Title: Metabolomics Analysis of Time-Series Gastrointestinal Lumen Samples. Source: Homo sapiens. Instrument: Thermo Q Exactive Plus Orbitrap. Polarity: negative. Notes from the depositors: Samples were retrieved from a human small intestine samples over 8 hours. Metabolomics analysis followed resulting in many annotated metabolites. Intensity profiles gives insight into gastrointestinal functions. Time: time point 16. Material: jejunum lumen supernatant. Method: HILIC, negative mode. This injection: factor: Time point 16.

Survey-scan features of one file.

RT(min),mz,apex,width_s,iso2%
5.81,284.022,2.6e5,5,-
5.81,97.003,2.0e5,3,-
5.81,547.181,1.6e5,2,-
5.81,480.309,9.7e4,2,-
5.81,625.370,8.2e4,3,-
5.82,89.023,4.8e5,3,-
5.82,527.212,2.1e5,2,-
5.82,329.063,2.0e5,4,36
5.82,211.071,1.8e5,6,-
5.83,250.071,1.8e5,5,-
5.83,315.119,1.6e5,4,-
5.83,254.071,7.8e4,3,-
5.84,111.030,3.6e5,6,-
5.84,663.373,1.2e5,2,-
5.85,837.246,8.3e4,5,-
5.85,509.310,2.9e5,3,-
5.85,657.330,2.0e5,2,-
5.85,526.302,1.6e5,3,-
5.85,476.277,1.1e5,2,-
5.85,217.034,1.0e5,24,-
5.85,266.605,7.9e4,3,-
5.85,404.181,7.5e4,3,-
5.87,514.283,5.8e5,4,-
5.87,348.176,4.4e5,3,-
5.87,247.027,1.2e5,4,-
5.87,452.277,1.1e5,2,-
5.88,300.618,1.2e5,3,-
5.88,278.605,2.2e5,3,-
5.88,294.618,9.2e4,3,-
5.89,213.086,1.5e5,7,-
5.90,572.325,5.3e5,3,5
5.90,525.232,8.3e4,3,-
5.90,233.066,8.2e4,3,-
5.91,266.605,6.2e5,3,-
5.91,542.314,5.2e5,3,4
5.91,275.103,5.0e5,3,-
5.91,489.269,4.5e5,3,-
5.91,517.219,2.2e5,3,29
5.91,552.375,2.0e5,3,-
5.91,440.217,8.3e4,3,-
5.91,194.044,2.2e5,4,-
5.91,296.099,2.0e5,3,-
5.91,65.013,2.0e5,22,-
5.91,227.055,1.3e5,8,-
5.91,405.234,1.0e5,3,-
5.91,558.328,9.1e4,3,-
5.91,75.007,8.0e4,23,-
5.92,132.866,5.8e5,9,-
5.92,111.030,2.6e5,5,-
5.92,460.269,2.4e5,4,-
5.92,160.060,2.0e5,9,-
5.92,335.151,1.1e5,2,-
5.92,505.243,9.5e4,2,-
5.93,89.023,5.6e5,3,-
5.93,308.634,2.5e5,3,-
5.93,465.248,1.2e5,3,-
5.94,112.984,3.5e5,36,-
5.94,61.987,2.6e5,7,-
5.94,163.060,1.3e5,4,-
5.94,84.007,1.1e5,7,-
5.94,165.018,9.5e4,24,-
5.95,478.316,1.7e5,3,-
5.95,491.285,1.1e5,2,-
5.95,422.054,9.7e4,3,-
5.95,511.217,8.4e4,3,-
5.96,423.059,2.1e5,2,-
5.96,711.341,9.5e4,2,-
5.96,325.030,9.3e4,2,-
5.96,526.247,8.9e4,3,-
5.96,193.049,7.5e4,13,-
5.97,140.009,3.5e5,2,-
5.97,221.065,1.0e5,8,-
5.98,257.042,9.0e4,8,-
5.99,725.391,2.3e5,4,12
5.99,553.227,2.3e5,3,4
5.99,350.150,8.0e4,3,-
5.99,470.297,2.8e5,3,-
5.99,250.018,9.7e4,13,-
6.00,551.321,3.0e5,2,8
6.00,271.081,1.2e5,23,-
6.00,325.935,9.1e4,14,-
6.00,294.618,7.5e4,2,-
6.00,100.932,3.5e5,4,-
6.00,97.003,3.0e5,9,-
6.00,275.113,2.0e5,32,-
6.00,114.029,1.4e5,7,-
6.00,287.611,1.4e5,2,-
6.00,595.384,1.2e5,3,-
6.00,457.081,1.0e5,6,-
6.00,186.027,9.7e4,7,-
6.00,261.087,8.4e4,3,-
6.00,183.015,8.4e4,10,-
6.00,140.984,8.2e4,13,-
6.00,570.309,7.9e4,3,-
6.01,498.328,3.3e5,2,-
6.01,99.018,1.1e5,10,-
6.01,116.024,9.4e4,44,-
6.02,713.351,1.3e5,2,-
6.02,677.375,1.0e5,2,-
6.03,100.932,3.4e5,13,-
6.03,663.374,8.7e4,4,9
6.03,356.170,8.0e4,3,-
6.04,314.114,1.4e5,3,-
6.05,262.619,3.0e5,3,-
6.05,721.364,2.1e5,2,-
6.06,286.603,1.5e5,2,-
6.06,489.269,5.0e5,2,4
6.06,419.227,3.1e5,2,-
6.06,116.927,2.6e5,17,-
6.06,232.930,1.1e5,34,-
6.06,239.055,1.1e5,6,-
6.07,94.979,4.1e5,2,-
6.07,539.321,9.8e4,25,-
6.07,547.144,8.1e4,2,-
6.07,455.227,7.6e4,3,-
6.08,481.207,8.2e4,4,-
6.08,510.252,3.2e5,2,-
6.08,368.133,2.4e5,3,-
6.08,287.611,1.4e5,2,-
6.08,414.139,1.4e5,3,-
6.08,657.330,1.3e5,3,-
6.09,489.212,3.1e5,2,-
6.09,338.148,2.3e5,2,28
6.09,441.175,9.9e4,2,-
6.10,94.979,5.6e5,3,-
6.10,363.080,5.5e5,2,-
6.10,723.380,3.5e5,2,-
6.10,549.146,2.8e5,2,-
6.10,277.024,2.0e5,2,-
6.10,410.080,1.1e5,3,-
6.10,348.176,8.0e4,3,-
6.10,324.024,7.5e4,4,-
6.10,413.276,1.5e5,2,-
6.11,180.051,4.9e5,3,-
6.11,465.248,3.5e5,2,5
6.11,586.344,1.0e5,2,-
6.13,140.009,3.7e5,7,-
6.13,111.030,1.3e5,6,-
6.13,190.071,4.6e5,3,-
6.13,226.048,2.0e5,3,-
6.13,215.032,1.6e5,7,-
6.13,362.156,1.3e5,2,-
6.13,293.087,1.1e5,3,-
6.13,329.063,1.0e5,3,-
6.14,187.940,3.4e5,40,-
6.14,116.927,2.6e5,3,-
6.14,191.055,2.5e5,24,-
6.14,547.145,1.1e5,2,-
6.14,236.077,8.3e4,4,-
6.14,596.147,8.2e4,7,-
6.14,383.074,8.1e4,3,-
6.14,160.840,7.9e4,11,-
6.15,344.189,8.3e4,2,-
6.15,323.018,7.7e4,2,-
6.15,179.055,7.6e4,10,-
6.15,229.071,1.8e5,4,-
6.15,243.050,1.1e5,6,-
6.15,533.092,8.0e4,2,-
6.16,443.154,3.0e5,2,-
6.16,159.028,1.1e5,5,-
6.16,140.984,1.1e5,11,-
6.17,65.013,1.4e5,2,-
6.17,275.103,8.2e4,3,-
6.17,443.191,1.1e5,3,-
6.17,595.384,1.0e5,3,-
6.18,421.187,9.8e4,3,-
6.18,87.007,7.6e4,33,-
6.19,363.164,1.9e5,2,-
6.20,263.627,1.3e5,3,-
6.20,337.092,3.0e5,5,-
6.20,279.147,2.8e5,3,35
6.20,495.295,2.2e5,2,-
6.20,61.987,1.8e5,10,-
6.20,480.295,1.7e5,3,-
6.20,487.349,1.2e5,2,-
6.21,89.023,3.8e5,3,-
6.21,263.079,2.1e5,2,36
6.21,241.071,1.6e5,3,-
6.21,531.149,1.5e5,2,-
6.21,262.619,1.3e5,2,-
6.21,526.247,1.0e5,2,-
6.21,462.285,9.3e4,2,-
6.21,60.792,8.7e4,3,-
6.21,471.281,8.6e4,1,-
6.21,503.154,8.4e4,2,-
6.21,287.611,8.1e4,2,-
6.21,595.213,7.6e4,2,-
6.21,433.113,7.6e4,20,-
6.22,467.191,9.6e4,2,-
6.22,328.161,6.1e5,2,-
6.22,532.288,1.1e5,2,-
6.22,65.013,2.2e5,5,-
6.22,572.325,1.3e5,4,-
6.22,191.018,9.7e4,5,-
6.23,692.411,1.6e5,2,-
6.24,564.226,1.9e5,3,-
6.25,500.277,1.7e5,3,-
6.25,465.950,7.9e4,2,-
6.26,116.328,5.3e5,3,-
6.26,461.556,2.9e5,2,-
6.26,467.068,2.8e5,2,-
6.26,116.579,7.8e4,3,-
6.26,116.576,1.7e5,3,-
6.27,212.068,9.0e4,3,-
6.28,122.085,2.6e5,2,-
6.28,514.058,4.7e5,3,-
6.28,287.611,2.8e5,2,-
6.29,514.079,6.0e5,2,-
6.29,128.824,3.8e5,2,-
6.29,526.246,2.8e5,3,-
6.29,262.619,2.1e5,4,-
6.29,129.070,1.4e5,2,-
6.29,129.072,1.2e5,2,-
6.30,446.289,2.4e5,4,-
6.30,511.084,1.9e5,2,-
6.32,100.932,3.3e5,7,-
6.32,464.239,8.6e4,3,-
6.32,478.261,9.3e4,3,-
6.32,465.272,8.5e4,3,-
6.32,132.866,4.1e5,2,-
6.32,169.832,9.1e4,1,-
6.33,564.225,9.1e4,5,-
6.34,288.619,2.0e5,2,-
6.34,532.288,1.0e5,3,-
6.34,185.044,9.3e4,3,-
6.34,464.124,1.5e5,2,-
6.35,75.007,8.2e4,15,-
6.35,116.927,1.0e5,3,-
6.35,261.087,1.0e5,5,-
6.36,328.161,1.4e5,2,-
6.36,132.866,4.5e5,3,-
6.36,316.166,2.2e5,2,-
6.36,531.263,1.6e5,3,-
6.36,184.079,1.5e5,3,-
6.36,132.065,1.4e5,3,-
6.37,160.840,2.8e5,2,-
6.37,162.838,2.7e5,2,-
6.37,528.763,1.0e5,2,-
6.37,116.024,9.1e4,14,-
6.37,164.835,8.4e4,2,-
6.37,65.013,2.1e5,19,-
6.38,140.984,8.7e4,5,-
6.39,132.866,5.1e5,5,-
6.39,356.174,4.1e5,2,-
6.39,431.229,1.8e5,6,-
6.39,576.229,9.6e4,3,-
6.39,550.244,8.3e4,4,53
6.39,500.277,1.3e5,6,-
6.39,170.995,1.2e5,3,-
6.39,572.325,1.1e5,2,-
6.39,425.275,9.9e4,3,-
6.40,199.060,1.4e5,7,-
6.40,448.305,6.0e5,21,6
6.41,387.203,1.8e5,2,-
6.41,216.086,1.7e5,5,-
6.41,267.073,1.4e5,3,-
6.41,363.164,8.3e4,2,-
6.41,140.984,7.6e4,2,-
6.41,288.609,1.3e5,3,-
6.42,392.218,1.1e5,3,-
6.43,757.271,2.3e5,2,17
6.43,519.076,2.8e5,2,7
6.43,489.138,9.8e4,2,-
6.43,275.113,9.7e4,16,-
6.44,157.035,1.6e5,26,-
6.44,142.024,1.2e5,9,-
6.44,112.984,3.1e5,9,-
6.44,567.316,1.0e5,3,-
6.45,261.127,5.5e5,3,5
6.46,498.288,3.2e5,13,-
6.47,289.616,3.1e5,2,-
6.47,160.840,2.6e5,3,-
6.47,600.227,1.2e5,2,-
6.47,636.298,1.1e5,2,-
6.47,164.835,9.1e4,3,-
6.47,255.821,8.2e4,2,-
6.47,257.818,8.1e4,2,-
6.47,89.023,3.6e5,28,-
6.48,462.285,4.0e5,3,-
6.48,203.066,9.8e4,3,-
6.48,568.266,8.8e4,2,-
6.49,530.278,3.5e5,2,-
6.49,348.192,2.0e5,4,-
6.49,384.168,1.0e5,3,37
6.49,200.055,8.0e4,10,-
6.50,182.027,4.1e5,3,4
6.50,115.919,1.4e5,8,-
6.50,315.135,1.1e5,2,-
6.50,217.034,8.1e4,26,-
6.50,339.092,7.6e4,3,-
6.50,555.316,7.5e4,15,-
6.51,112.984,3.2e5,5,-
6.51,356.174,3.1e5,2,-
6.51,467.263,2.6e5,3,-
6.51,522.282,1.7e5,2,-
6.51,61.987,1.7e5,9,-
6.51,663.373,1.0e5,2,-
6.52,555.170,1.8e5,3,-
6.52,368.106,5.9e5,23,-
6.52,140.984,9.5e4,22,-
6.52,517.243,8.5e4,2,-
6.53,295.051,2.0e5,4,48
6.53,462.176,1.5e5,2,-
6.54,446.111,1.4e5,3,-
6.55,369.107,9.0e4,19,-
6.55,187.940,3.6e5,31,-
6.55,575.179,2.2e5,3,6
6.55,334.122,1.9e5,2,-
6.56,443.155,1.9e5,2,-
6.56,191.018,1.4e5,28,-
6.56,505.182,1.1e5,2,-
6.56,530.278,8.3e4,2,-
6.57,553.300,2.3e5,2,-
6.57,381.048,2.3e5,3,-
6.57,232.930,1.2e5,30,-
6.58,549.146,2.7e5,3,7
6.58,363.080,2.6e5,2,-
6.58,522.282,1.1e5,2,-
6.58,215.041,8.6e4,2,-
6.58,183.015,8.3e4,3,-
6.58,165.018,8.1e4,25,-
6.58,484.193,1.1e5,2,-
6.60,565.300,3.0e5,2,7
6.60,61.987,1.8e5,9,-
6.61,115.919,1.8e5,20,-
6.61,314.208,1.4e5,2,-
6.61,481.243,1.1e5,3,-
6.61,561.163,1.0e5,3,-
6.61,496.267,1.4e5,2,-
6.63,112.984,3.6e5,8,-
6.63,363.164,1.0e5,2,-
6.63,193.035,9.1e4,3,-
6.63,611.379,5.6e5,3,9
6.63,189.029,1.5e5,3,-
6.64,574.323,2.6e5,3,6
6.65,97.003,2.0e5,2,-
6.65,599.319,1.8e5,2,-
6.65,266.089,1.1e5,2,-
6.65,144.922,1.0e5,29,-
6.65,483.258,7.7e4,2,-
6.66,142.024,5.9e5,3,-
6.66,596.147,5.0e5,4,7
6.66,140.009,4.1e5,2,-
6.66,229.033,1.7e5,4,-
6.66,291.032,8.1e4,4,-
6.66,116.927,3.4e5,8,-
6.66,530.278,1.2e5,2,-
6.66,440.250,1.1e5,4,-
6.67,396.092,1.2e5,8,-
6.67,235.071,9.6e4,4,-
6.67,345.972,1.1e5,4,-
6.67,371.074,8.6e4,3,-
6.68,462.176,4.8e5,3,6
6.68,229.071,1.9e5,3,-
6.68,505.264,9.1e4,2,-
6.69,314.208,4.0e5,3,-
6.69,350.184,2.6e5,3,30
6.69,493.145,2.0e5,2,-
6.69,395.061,1.6e5,3,-
6.69,129.018,1.1e5,20,-
6.70,166.016,5.4e5,3,5
6.70,571.287,1.8e5,2,-
6.71,505.182,1.0e5,3,-
6.72,387.071,5.0e5,2,4
6.72,411.260,1.8e5,4,-
6.72,75.007,7.4e4,13,-
6.72,112.984,3.7e5,8,-
6.72,227.103,1.9e5,3,-
6.72,567.316,1.6e5,2,-
6.72,509.238,1.2e5,3,-
6.72,201.087,1.0e5,5,-
6.73,525.305,8.6e4,2,-
6.74,116.927,3.3e5,1,-
6.74,259.075,1.4e5,3,-
6.74,159.028,1.3e5,4,-
6.74,378.202,9.0e4,2,-
6.74,356.174,1.2e5,2,-
6.75,129.018,1.1e5,3,-
6.75,412.078,8.3e4,5,-
6.75,116.927,3.3e5,3,-
6.75,139.025,2.5e5,5,-
6.76,300.192,4.3e5,2,-
6.77,494.311,5.0e5,3,6
6.78,129.018,1.1e5,1,-
6.79,448.160,2.9e5,3,-
6.79,61.987,1.7e5,4,-
6.79,265.132,1.4e5,5,39
6.80,578.318,1.4e5,2,-
6.80,344.156,9.1e4,4,-
6.80,261.127,8.2e4,2,-
6.80,213.879,1.1e5,11,-
6.81,134.893,1.5e5,1,-
6.81,315.832,1.1e5,2,-
6.81,94.923,2.7e5,1,-
6.81,219.844,2.0e5,2,-
6.81,261.892,1.8e5,2,-
6.81,221.841,1.2e5,2,-
6.81,263.889,1.1e5,2,-
6.81,297.868,9.7e4,2,-
6.82,205.838,4.1e5,2,-
